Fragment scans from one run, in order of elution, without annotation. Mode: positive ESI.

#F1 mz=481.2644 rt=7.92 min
481.2617 | 100; 479.4205 | 3; 479.2505 | 4; 464.3961 | 11; 463.4084 | 16; 446.7351 | 4; 443.3801 | 7; 361.3104 | 9; 311.2916 | 8; 265.1894 | 4; 256.2803 | 3; 253.0921 | 4; 220.1345 | 3; 206.1169 | 9; 194.1158 | 6; 177.1118 | 6; 173.1496 | 3; 135.1142 | 4; 134.0918 | 4; 113.1349 | 3; 89.0619 | 9; 85.1021 | 3

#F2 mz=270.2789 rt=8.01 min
270.2799 | 100; 230.1406 | 5; 208.9144 | 8; 169.1973 | 3; 105.0416 | 4; 85.1009 | 9

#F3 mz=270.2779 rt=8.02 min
270.2776 | 100; 230.1391 | 5

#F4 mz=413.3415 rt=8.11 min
413.3425 | 100; 411.4651 | 9; 410.4782 | 19; 394.2706 | 13; 393.2822 | 11; 353.2832 | 8; 307.2451 | 9; 293.2957 | 7; 291.2993 | 10; 291.1671 | 7; 287.2342 | 11; 253.1933 | 7; 233.1731 | 9; 161.1278 | 7; 161.0636 | 7; 151.0745 | 14; 135.1112 | 9; 121.1002 | 8; 119.0833 | 7; 109.0985 | 6; 93.0696 | 11; 81.0689 | 8

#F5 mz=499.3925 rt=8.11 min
499.3959 | 100; 497.4150 | 10; 497.3442 | 14; 496.5063 | 6; 481.3311 | 7; 426.3786 | 7; 353.7184 | 8; 317.3179 | 9; 306.2605 | 7; 277.2372 | 6; 267.1738 | 6; 233.2274 | 15; 177.1129 | 9; 155.0947 | 8; 151.1473 | 14; 117.0894 | 14; 111.1178 | 8; 109.0983 | 19; 98.9816 | 8; 95.0897 | 9; 93.0648 | 8; 89.0611 | 6

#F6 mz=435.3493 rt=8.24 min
435.3555 | 4; 433.2888 | 4; 311.2932 | 6; 197.1261 | 4; 133.0882 | 3; 116.9921 | 6; 98.9829 | 100; 89.0606 | 4

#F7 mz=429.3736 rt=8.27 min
429.3743 | 100; 427.3716 | 7; 427.3077 | 18; 415.2530 | 43; 394.7953 | 6; 385.3776 | 7; 369.3118 | 6; 345.2769 | 5; 261.1805 | 8; 225.1310 | 5; 205.1216 | 15; 191.1035 | 14; 183.1655 | 6; 177.0937 | 10; 175.1144 | 7; 166.0901 | 9; 165.0911 | 31; 135.0817 | 7; 133.0856 | 15; 133.0640 | 7; 112.0774 | 6; 81.0718 | 5

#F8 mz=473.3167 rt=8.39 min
473.3213 | 98; 471.3411 | 12; 460.2748 | 7; 459.3126 | 6; 459.2720 | 6; 431.3694 | 5; 418.2566 | 14; 417.2578 | 64; 417.1745 | 5; 415.6571 | 5; 408.7524 | 6; 395.6529 | 7; 362.1946 | 24; 361.1910 | 100; 306.1400 | 6; 305.1367 | 34; 250.0744 | 18; 249.0659 | 53; 147.1135 | 6; 98.9839 | 7; 89.0588 | 8; 87.0408 | 5

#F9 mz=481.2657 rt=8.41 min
481.2603 | 100; 479.3431 | 4; 479.2203 | 3; 478.4340 | 3; 478.3276 | 4; 465.3940 | 4; 432.4403 | 3; 420.3795 | 3; 419.2921 | 3; 355.9282 | 3; 345.1503 | 3; 264.2845 | 4; 264.2586 | 3; 236.0570 | 3; 233.1500 | 4; 191.1721 | 3; 188.0917 | 3; 177.1077 | 4; 169.1250 | 3; 164.0280 | 3; 162.9033 | 6; 98.9848 | 3

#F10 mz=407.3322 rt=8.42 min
407.3261 | 31; 405.3179 | 41; 405.1715 | 9; 365.8635 | 4; 363.3278 | 5; 347.3744 | 6; 335.1908 | 4; 327.2931 | 4; 262.1734 | 4; 249.1600 | 7; 221.2307 | 4; 215.0734 | 6; 172.1145 | 3; 163.0607 | 5; 161.0948 | 5; 142.0694 | 4; 129.0524 | 7; 121.1017 | 4; 116.9471 | 6; 107.0848 | 3; 99.1171 | 6; 98.9817 | 100

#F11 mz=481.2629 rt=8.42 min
481.2629 | 100; 479.5262 | 4; 479.4149 | 3; 479.1906 | 2; 478.3818 | 4; 464.3778 | 2; 463.3795 | 3; 460.3878 | 3; 447.8119 | 2; 435.3579 | 3; 425.3290 | 2; 422.3736 | 3; 399.3415 | 2; 371.2342 | 2; 355.1152 | 4; 313.2677 | 2; 264.2664 | 3; 232.2654 | 5; 220.1348 | 2; 135.1172 | 2; 121.0616 | 2; 117.0905 | 3

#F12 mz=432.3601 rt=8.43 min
432.3586 | 89; 415.3563 | 4; 415.2550 | 5; 414.3489 | 11; 192.1119 | 12; 191.1057 | 100; 189.0907 | 7; 177.1109 | 4; 164.0818 | 23; 152.0835 | 7; 151.0743 | 9; 150.0678 | 4; 133.0856 | 5; 116.9949 | 4; 98.9830 | 35; 81.0714 | 4

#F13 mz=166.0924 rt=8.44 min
166.0955 | 100; 149.0725 | 4; 148.0859 | 7; 125.0774 | 10; 124.0860 | 47; 123.8973 | 7; 119.0875 | 5; 83.0595 | 4

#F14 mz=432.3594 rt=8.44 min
432.3602 | 100; 415.3562 | 5; 415.2538 | 11; 414.3443 | 10; 203.1043 | 4; 192.1085 | 16; 191.1060 | 97; 190.0951 | 8; 189.0897 | 9; 176.0832 | 3; 164.0824 | 22; 152.0826 | 8; 151.0749 | 12; 135.0822 | 4; 116.9930 | 4; 98.9832 | 35

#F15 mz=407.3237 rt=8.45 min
405.3146 | 27; 388.3223 | 6; 359.2972 | 5; 355.3385 | 5; 353.2171 | 5; 333.0767 | 7; 247.2522 | 5; 239.1424 | 8; 231.2087 | 6; 221.2135 | 6; 216.1917 | 6; 208.2064 | 7; 191.1062 | 9; 191.0854 | 6; 161.1279 | 6; 151.1488 | 6; 143.1181 | 5; 137.1038 | 6; 109.1044 | 6; 100.9890 | 5; 99.1116 | 8; 98.9822 | 100

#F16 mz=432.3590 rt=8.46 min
432.3578 | 100; 415.3535 | 4; 415.2500 | 12; 414.3503 | 7; 267.1738 | 4; 203.1055 | 6; 192.1098 | 14; 191.1057 | 93; 190.0971 | 8; 189.0897 | 9; 176.0819 | 3; 165.0874 | 7; 164.0830 | 25; 152.0835 | 9; 151.0731 | 9; 135.0816 | 4; 116.9928 | 4; 99.1174 | 3; 98.9840 | 59

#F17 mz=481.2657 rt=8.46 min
481.2633 | 100; 476.0073 | 2; 464.4122 | 2; 462.4267 | 3; 422.3869 | 2; 421.2451 | 3; 413.2892 | 3; 390.1373 | 2; 339.2834 | 2; 303.2925 | 3; 240.8831 | 2; 229.1616 | 2; 194.1201 | 4; 186.1001 | 2; 178.1168 | 3; 173.1297 | 3; 166.1655 | 3; 165.0709 | 2; 139.1432 | 4; 101.0597 | 3; 87.0415 | 3; 85.1025 | 2

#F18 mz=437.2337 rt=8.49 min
437.2346 | 58; 435.3546 | 3; 116.9957 | 5; 98.9829 | 100

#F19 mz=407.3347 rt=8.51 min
407.3326 | 10; 405.3200 | 27; 405.2652 | 6; 405.1669 | 18; 361.1060 | 6; 357.3670 | 7; 330.2296 | 7; 327.1970 | 8; 265.2502 | 6; 247.2444 | 6; 229.1840 | 5; 228.2319 | 5; 225.1760 | 8; 198.1040 | 6; 191.1058 | 8; 161.0975 | 8; 151.0735 | 6; 119.0815 | 6; 116.9910 | 10; 109.1001 | 11; 98.9842 | 100; 95.0865 | 18

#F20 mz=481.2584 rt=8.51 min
481.2605 | 100; 464.2041 | 2; 447.8259 | 2; 416.2584 | 2; 406.3378 | 2; 372.2629 | 2; 367.2944 | 2; 366.2951 | 2; 299.1987 | 2; 254.2845 | 2; 236.2053 | 4; 227.1848 | 3; 220.1255 | 2; 206.1152 | 4; 178.1157 | 3; 161.1406 | 2; 137.1286 | 2; 135.1170 | 2; 132.0762 | 2; 109.1044 | 2; 98.9847 | 4; 87.0432 | 2

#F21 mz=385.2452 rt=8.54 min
385.2457 | 100; 383.3246 | 10; 383.2979 | 7; 382.8765 | 3; 344.3312 | 2; 339.3401 | 2; 295.2419 | 2; 274.1268 | 7; 273.1185 | 24; 204.1452 | 2; 199.1216 | 3; 160.9933 | 15; 156.1315 | 3; 155.0975 | 3; 120.9702 | 3; 118.9736 | 14; 109.1025 | 2; 102.0121 | 3; 98.1008 | 3; 97.0951 | 2; 95.0828 | 3; 83.0832 | 3

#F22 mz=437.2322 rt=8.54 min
437.2380 | 67; 267.1697 | 3; 116.9920 | 7; 98.9828 | 100

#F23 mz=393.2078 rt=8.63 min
393.2094 | 100; 391.3592 | 2; 391.3040 | 3; 391.2665 | 2; 391.1529 | 2; 384.3394 | 3; 373.3466 | 3; 349.1898 | 3; 347.0265 | 2; 345.7169 | 2; 345.3486 | 2; 205.1963 | 3; 179.1770 | 2; 177.0429 | 2; 167.0900 | 3; 159.1132 | 2; 151.0530 | 2; 149.0227 | 2; 133.0853 | 2; 126.0529 | 3; 125.0021 | 2; 120.0879 | 2

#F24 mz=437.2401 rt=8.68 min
437.2350 | 93; 435.3453 | 3; 267.1712 | 4; 98.9832 | 100

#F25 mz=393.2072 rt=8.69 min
393.2095 | 100; 391.3418 | 2; 391.3042 | 4; 391.2760 | 2; 391.2019 | 2; 391.1606 | 3; 363.3031 | 2; 345.3479 | 2; 338.6974 | 2; 291.1866 | 3; 267.8677 | 1; 235.1535 | 2; 161.0849 | 2; 160.1311 | 2; 140.8320 | 2; 137.0938 | 1; 134.0894 | 1; 131.1093 | 2; 123.1162 | 4; 109.0971 | 2; 107.0857 | 2; 87.0265 | 2

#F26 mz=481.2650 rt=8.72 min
481.2598 | 100; 479.4397 | 2; 479.3729 | 2; 478.4311 | 2; 391.0140 | 2; 381.2989 | 2; 366.1661 | 2; 335.6846 | 1; 315.2901 | 2; 293.2519 | 2; 271.7189 | 3; 267.2644 | 2; 263.8692 | 2; 236.8306 | 2; 236.2348 | 2; 233.1664 | 3; 230.1147 | 2; 224.2469 | 2; 206.1183 | 4; 194.1199 | 3; 111.1126 | 2; 98.9843 | 6

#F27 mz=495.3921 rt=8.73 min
457.3488 | 5; 447.7950 | 3; 436.3578 | 7; 435.3603 | 25; 268.1740 | 4; 267.1741 | 26; 225.1020 | 3; 98.9832 | 100

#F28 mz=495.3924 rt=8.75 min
457.3417 | 7; 436.3607 | 8; 435.3561 | 13; 267.1703 | 17; 116.9935 | 4; 98.9831 | 100

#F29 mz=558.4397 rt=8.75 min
556.4156 | 10; 555.4072 | 4; 429.3708 | 3; 419.4163 | 4; 353.0516 | 4; 321.2691 | 3; 233.1790 | 6; 215.1411 | 5; 186.1266 | 8; 175.1304 | 11; 165.0893 | 18; 145.0990 | 4; 133.0902 | 3; 132.0669 | 9; 126.0662 | 23; 125.0855 | 11; 124.0859 | 100; 123.0914 | 14; 123.0510 | 3; 118.0937 | 3; 117.0899 | 11; 109.1042 | 3

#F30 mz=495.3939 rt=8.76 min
457.3486 | 5; 436.3671 | 7; 435.3592 | 24; 267.1752 | 23; 116.9940 | 6; 100.9869 | 4; 98.9838 | 100

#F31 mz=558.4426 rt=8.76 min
556.4456 | 6; 555.4208 | 7; 429.3690 | 4; 429.2863 | 5; 360.2433 | 5; 233.1684 | 5; 215.1464 | 5; 186.1214 | 8; 175.1317 | 11; 165.0893 | 23; 132.0627 | 7; 127.0658 | 3; 126.0661 | 10; 125.0846 | 16; 124.0864 | 100; 123.0915 | 11; 121.0635 | 4; 118.0925 | 5; 117.0899 | 27; 99.0811 | 6; 98.9856 | 8; 81.0329 | 4

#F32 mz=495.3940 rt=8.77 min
457.3503 | 5; 436.3594 | 4; 435.3637 | 17; 267.1713 | 13; 116.9950 | 5; 98.9834 | 100

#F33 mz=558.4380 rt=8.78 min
555.4515 | 5; 555.4185 | 5; 291.2151 | 4; 244.1694 | 8; 233.1747 | 7; 215.1472 | 7; 186.1229 | 12; 175.1297 | 6; 165.0900 | 13; 137.1354 | 4; 132.0641 | 21; 126.0906 | 5; 126.0658 | 20; 125.0888 | 7; 124.0863 | 100; 118.0974 | 4; 117.0906 | 28; 108.0855 | 6; 101.0948 | 5; 98.9826 | 13; 81.0296 | 14; 79.0560 | 4

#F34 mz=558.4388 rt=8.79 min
435.3664 | 3; 291.2214 | 3; 233.1717 | 6; 186.1238 | 5; 175.1322 | 15; 166.0949 | 3; 165.0909 | 11; 126.0653 | 12; 125.0854 | 6; 125.0754 | 4; 124.0857 | 100; 123.0913 | 7; 117.0915 | 18; 99.0790 | 4

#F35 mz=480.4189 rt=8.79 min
464.4403 | 11; 446.4496 | 3; 437.3663 | 9; 436.3571 | 12; 435.3604 | 7; 328.1469 | 3; 311.2134 | 4; 268.1686 | 13; 267.1704 | 12; 265.2682 | 5; 264.2683 | 21; 236.2453 | 6; 227.1315 | 3; 219.1217 | 5; 134.0899 | 3; 133.0841 | 4; 100.9878 | 4; 98.9830 | 100; 90.0646 | 3

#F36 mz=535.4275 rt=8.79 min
533.4286 | 14; 533.3701 | 6; 518.4948 | 10; 516.4681 | 5; 499.2600 | 6; 460.2318 | 6; 435.3684 | 16; 407.3524 | 5; 290.1988 | 6; 283.2810 | 7; 282.2803 | 30; 264.2681 | 9; 248.1065 | 6; 199.9052 | 11; 199.1333 | 6; 198.9104 | 32; 180.8978 | 8; 166.8378 | 7; 101.0702 | 100; 100.0764 | 12; 98.9818 | 33; 85.0966 | 10

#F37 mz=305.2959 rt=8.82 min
305.2933 | 100; 288.2769 | 3; 288.0474 | 4; 222.1208 | 5; 213.2358 | 5; 189.0752 | 4; 180.0958 | 3; 175.1522 | 3; 163.1268 | 4; 149.1059 | 3; 136.0826 | 5; 121.0817 | 5; 113.0599 | 7; 109.0741 | 9

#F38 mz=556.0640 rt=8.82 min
554.4189 | 5; 545.3804 | 5; 537.4995 | 5; 536.5061 | 8; 535.4353 | 5; 291.2148 | 6; 273.1823 | 6; 264.2700 | 12; 260.1866 | 5; 244.1649 | 11; 186.1225 | 12; 175.1334 | 16; 166.1322 | 8; 125.0789 | 9; 124.0855 | 100; 123.0902 | 13; 118.0896 | 5; 117.0897 | 25; 108.0828 | 5; 99.0785 | 11; 98.9820 | 7; 81.0308 | 14

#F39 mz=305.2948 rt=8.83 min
305.2941 | 100; 291.2650 | 4; 290.2728 | 3; 279.0323 | 2; 124.0757 | 3; 110.0756 | 4; 109.0782 | 5; 91.0508 | 2

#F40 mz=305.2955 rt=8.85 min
305.2943 | 100; 290.2767 | 6; 290.2281 | 5; 262.8342 | 6; 262.2532 | 6; 259.2410 | 6; 231.1098 | 7; 229.1366 | 6; 190.0724 | 7; 166.1341 | 11; 159.1160 | 7; 121.1013 | 9; 109.0775 | 15

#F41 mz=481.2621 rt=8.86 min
481.2628 | 100; 479.3218 | 6; 479.2505 | 1; 436.3597 | 3; 435.3514 | 3; 434.3773 | 1; 393.2760 | 1; 363.3281 | 1; 311.1432 | 2; 269.1791 | 4; 242.2592 | 2; 229.1604 | 2; 220.1363 | 1; 206.1184 | 3; 200.1497 | 1; 194.1160 | 2; 183.0380 | 1; 167.0677 | 1; 124.9360 | 1; 100.9857 | 1; 98.9822 | 11; 86.1009 | 1

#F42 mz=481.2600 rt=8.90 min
481.2617 | 100; 479.5399 | 2; 479.3203 | 8; 478.3174 | 2; 464.3901 | 2; 435.3678 | 2; 385.1854 | 2; 284.2972 | 2; 269.1795 | 2; 267.1687 | 2; 238.2524 | 2; 207.1012 | 2; 206.1150 | 3; 194.1184 | 3; 180.1023 | 2; 153.0516 | 2; 124.9400 | 1; 109.0667 | 2; 100.9864 | 5; 98.9830 | 12; 87.0461 | 2; 80.9740 | 1

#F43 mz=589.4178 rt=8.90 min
589.4186 | 100; 587.4330 | 11; 586.5396 | 8; 586.4627 | 6; 586.0509 | 6; 568.5256 | 8; 468.8276 | 6; 421.2294 | 14; 352.2568 | 8; 334.2383 | 7; 333.1990 | 7; 313.7657 | 6; 300.1469 | 9; 267.2890 | 6; 253.0419 | 18; 235.1808 | 6; 233.1733 | 6; 155.1247 | 6; 155.0556 | 6; 153.0952 | 6; 95.0829 | 6; 83.0844 | 6

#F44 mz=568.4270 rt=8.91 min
568.4225 | 61; 566.5686 | 24; 565.5767 | 36; 565.5336 | 65; 502.5095 | 26; 492.8249 | 32; 349.2567 | 43; 310.3088 | 51; 291.2119 | 35; 282.2791 | 84; 270.2740 | 26; 267.1710 | 50; 233.1747 | 78; 231.0605 | 39; 204.1545 | 27; 175.1280 | 100; 133.0858 | 80; 126.0415 | 24; 125.0009 | 55; 117.0885 | 83; 108.0828 | 27; 97.0995 | 39

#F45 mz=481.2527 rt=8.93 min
479.4104 | 8; 479.3247 | 100; 478.4926 | 8; 475.3672 | 17; 473.6828 | 16; 466.4527 | 9; 464.3903 | 19; 442.1614 | 10; 437.3557 | 8; 435.3600 | 15; 421.4059 | 9; 286.2013 | 19; 285.3007 | 8; 267.1769 | 14; 263.9017 | 10; 220.1266 | 9; 207.0088 | 8; 194.0477 | 8; 117.0868 | 11; 116.9934 | 21; 101.9391 | 8; 98.9838 | 57

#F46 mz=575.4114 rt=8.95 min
573.3794 | 19; 573.0359 | 9; 447.3033 | 16; 331.2087 | 12; 309.2343 | 12; 293.2298 | 8; 273.1852 | 14; 260.1707 | 10; 244.1711 | 22; 233.1734 | 37; 186.1198 | 20; 176.1340 | 11; 175.1292 | 36; 165.0889 | 8; 157.1054 | 10; 140.0984 | 11; 135.0993 | 10; 117.0902 | 100; 108.0869 | 24; 99.0793 | 14; 87.0426 | 12; 81.0316 | 18

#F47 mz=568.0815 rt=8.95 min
566.5677 | 7; 565.5621 | 11; 565.3682 | 6; 515.3360 | 6; 327.3385 | 7; 311.3029 | 8; 310.3149 | 21; 283.2838 | 10; 282.2876 | 6; 271.2844 | 6; 233.1708 | 6; 204.1541 | 9; 176.1337 | 15; 175.1311 | 46; 174.0956 | 5; 166.1307 | 5; 146.1105 | 21; 134.0859 | 6; 117.0902 | 100; 115.0738 | 9; 100.9927 | 5; 98.9822 | 9

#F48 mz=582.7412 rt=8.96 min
565.5798 | 32; 564.5691 | 43; 545.9127 | 34; 535.5090 | 28; 479.2377 | 43; 435.3618 | 57; 331.2242 | 48; 298.3043 | 38; 291.2106 | 32; 281.2988 | 44; 250.2488 | 28; 235.1336 | 27; 225.8678 | 27; 186.1236 | 95; 176.1391 | 43; 175.1337 | 33; 146.0872 | 27; 133.0812 | 38; 117.0897 | 71; 101.0951 | 43; 98.9848 | 97; 81.0311 | 100

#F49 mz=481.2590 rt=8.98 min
481.2621 | 100; 479.4539 | 2; 479.3299 | 10; 478.4664 | 3; 467.4726 | 2; 466.4641 | 5; 437.3643 | 2; 435.3641 | 2; 385.2665 | 2; 269.1859 | 1; 268.1787 | 2; 267.1774 | 2; 266.2842 | 3; 264.2736 | 2; 262.8466 | 2; 254.2452 | 2; 206.1148 | 2; 194.1170 | 2; 180.0907 | 2; 173.0210 | 2; 100.9883 | 2; 98.9822 | 11

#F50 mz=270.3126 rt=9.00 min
270.3151 | 100; 254.2572 | 3; 225.2212 | 3; 202.0965 | 4; 189.1125 | 2; 85.0993 | 3

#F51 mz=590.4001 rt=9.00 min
590.3993 | 100; 588.5548 | 13; 588.3814 | 11; 587.5577 | 24; 582.4816 | 11; 569.5324 | 15; 487.3185 | 9; 409.2638 | 8; 331.2105 | 12; 311.2198 | 11; 310.3092 | 29; 273.1654 | 11; 264.2695 | 10; 244.1765 | 12; 244.1498 | 9; 229.1082 | 8; 186.1215 | 9; 175.1347 | 11; 155.1440 | 9; 154.1195 | 18; 133.0913 | 10; 87.0424 | 14

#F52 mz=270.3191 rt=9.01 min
231.1085 | 89; 213.1125 | 82; 189.0773 | 100; 101.0692 | 78; 85.1023 | 82

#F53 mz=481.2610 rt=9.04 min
481.2624 | 100; 479.4119 | 1; 479.3200 | 6; 479.2176 | 1; 448.4384 | 1; 445.4612 | 1; 437.3710 | 2; 435.3605 | 1; 348.9892 | 1; 311.1402 | 2; 305.2298 | 1; 272.3237 | 1; 267.1736 | 2; 264.2567 | 1; 206.1206 | 2; 173.0305 | 1; 161.1192 | 1; 124.9377 | 1; 116.9959 | 1; 100.9890 | 2; 100.8925 | 1; 98.9841 | 14

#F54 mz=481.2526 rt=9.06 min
479.3291 | 91; 478.4364 | 35; 464.3017 | 22; 461.3689 | 20; 435.2902 | 19; 339.2903 | 16; 311.1358 | 34; 303.1935 | 15; 282.2904 | 13; 268.1738 | 27; 243.0636 | 20; 235.1590 | 14; 207.1222 | 14; 195.1266 | 13; 194.1226 | 23; 155.1817 | 14; 124.9343 | 14; 98.9827 | 100; 98.1047 | 18; 92.0977 | 18; 90.0634 | 16; 86.1041 | 19

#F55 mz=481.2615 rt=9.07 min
481.2620 | 100; 479.5294 | 1; 479.3232 | 11; 478.3464 | 1; 465.3753 | 1; 461.2782 | 1; 429.3507 | 1; 408.8574 | 1; 309.1931 | 1; 299.2927 | 1; 283.1873 | 1; 267.1668 | 2; 264.2727 | 1; 226.2133 | 2; 206.1217 | 4; 185.1323 | 1; 175.0031 | 1; 142.9498 | 1; 119.0017 | 1; 98.9850 | 11; 95.0871 | 2; 85.1014 | 1

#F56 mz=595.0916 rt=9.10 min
592.4254 | 13; 533.4261 | 16; 349.2557 | 17; 331.2820 | 12; 310.3147 | 25; 291.2182 | 17; 281.0526 | 11; 235.1806 | 25; 233.1765 | 38; 223.2026 | 12; 215.1439 | 28; 186.1228 | 15; 175.1312 | 37; 146.1083 | 13; 137.1068 | 11; 133.0846 | 10; 124.0863 | 16; 117.0915 | 100; 115.0775 | 11; 107.0146 | 11; 97.0989 | 17; 81.0305 | 31

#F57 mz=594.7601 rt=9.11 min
487.3130 | 14; 429.2849 | 24; 389.2365 | 16; 369.2759 | 13; 349.2618 | 17; 310.3149 | 23; 303.1836 | 13; 302.2007 | 25; 294.2410 | 15; 266.2497 | 17; 244.1610 | 25; 237.2153 | 14; 235.1781 | 14; 233.1778 | 26; 215.1452 | 40; 195.7996 | 17; 186.1238 | 30; 177.1152 | 18; 175.1342 | 69; 117.0896 | 100; 99.0777 | 19; 81.0280 | 40

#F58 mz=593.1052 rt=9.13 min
591.0641 | 16; 590.4009 | 26; 589.5702 | 15; 456.3137 | 18; 389.2425 | 12; 352.2535 | 14; 310.3141 | 37; 309.3265 | 23; 292.2149 | 13; 291.2129 | 12; 275.1667 | 11; 273.1787 | 32; 255.1559 | 13; 244.1605 | 31; 233.1776 | 46; 215.1440 | 36; 186.1223 | 52; 175.1317 | 45; 117.0901 | 100; 115.0732 | 12; 108.0847 | 17; 81.0317 | 24

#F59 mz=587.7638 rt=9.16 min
585.4694 | 24; 584.4562 | 57; 574.4299 | 9; 425.3194 | 10; 416.8161 | 10; 380.2340 | 9; 349.2587 | 13; 347.3611 | 10; 291.2200 | 17; 267.1839 | 11; 233.1708 | 18; 177.1155 | 11; 176.1384 | 12; 175.1318 | 100; 173.1182 | 9; 155.1390 | 10; 146.1097 | 14; 117.0902 | 70; 101.0934 | 13; 99.0796 | 12; 98.9814 | 9; 87.0428 | 13

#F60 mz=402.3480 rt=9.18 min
402.3465 | 100; 400.3638 | 2; 400.3109 | 4; 357.1544 | 2; 261.1785 | 2; 218.1669 | 3; 204.1477 | 3; 191.1067 | 6; 187.1074 | 2; 178.0872 | 2; 177.0897 | 15; 177.0585 | 2; 163.0735 | 4; 162.0657 | 2; 150.0689 | 5; 146.1102 | 5; 138.0675 | 17; 137.0603 | 23; 136.0518 | 6; 115.0824 | 2; 109.0620 | 4; 81.0709 | 2

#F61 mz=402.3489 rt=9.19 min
402.3495 | 100; 400.2823 | 2; 345.0984 | 2; 315.1085 | 2; 310.3486 | 2; 306.2153 | 2; 206.1195 | 3; 192.1150 | 2; 191.1051 | 2; 187.1082 | 3; 178.0934 | 4; 177.0896 | 22; 163.0754 | 6; 151.0696 | 2; 150.0661 | 3; 139.0696 | 4; 138.0646 | 7; 137.0587 | 23; 136.0500 | 3; 125.1266 | 2; 95.0860 | 3; 85.1023 | 3

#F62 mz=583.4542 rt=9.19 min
583.4553 | 100; 581.8802 | 3; 581.5676 | 3; 581.5115 | 3; 581.4127 | 5; 581.3154 | 3; 558.0212 | 3; 525.2925 | 4; 479.2542 | 3; 377.2712 | 3; 371.2260 | 3; 283.2852 | 2; 272.2094 | 2; 263.1998 | 3; 175.1337 | 5; 166.1236 | 3; 166.0954 | 3; 151.0953 | 3; 149.1114 | 3; 148.0862 | 3; 108.0702 | 3; 98.9837 | 4

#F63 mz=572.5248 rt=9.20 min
572.5267 | 100; 570.3212 | 43; 569.5283 | 4; 569.4006 | 5; 569.3149 | 93; 556.5153 | 12; 555.5161 | 30; 554.5166 | 49; 536.5074 | 23; 314.2675 | 6; 300.2903 | 21; 292.2596 | 5; 283.2810 | 10; 282.2781 | 36; 280.2680 | 5; 272.2563 | 5; 270.2795 | 13; 265.2535 | 6; 264.2672 | 28; 255.2899 | 5; 252.2676 | 8; 137.1063 | 5

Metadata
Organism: Homo sapiens
Mass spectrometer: maXis impact HD
Preparation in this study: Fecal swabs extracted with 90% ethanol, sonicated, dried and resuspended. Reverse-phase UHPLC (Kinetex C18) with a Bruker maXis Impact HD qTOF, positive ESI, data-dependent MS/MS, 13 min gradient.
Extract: 90% ethanol-water
Method: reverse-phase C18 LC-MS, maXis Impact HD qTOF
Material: stool (fecal swab)
Data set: American Gut Phase 1 - Metabolomics
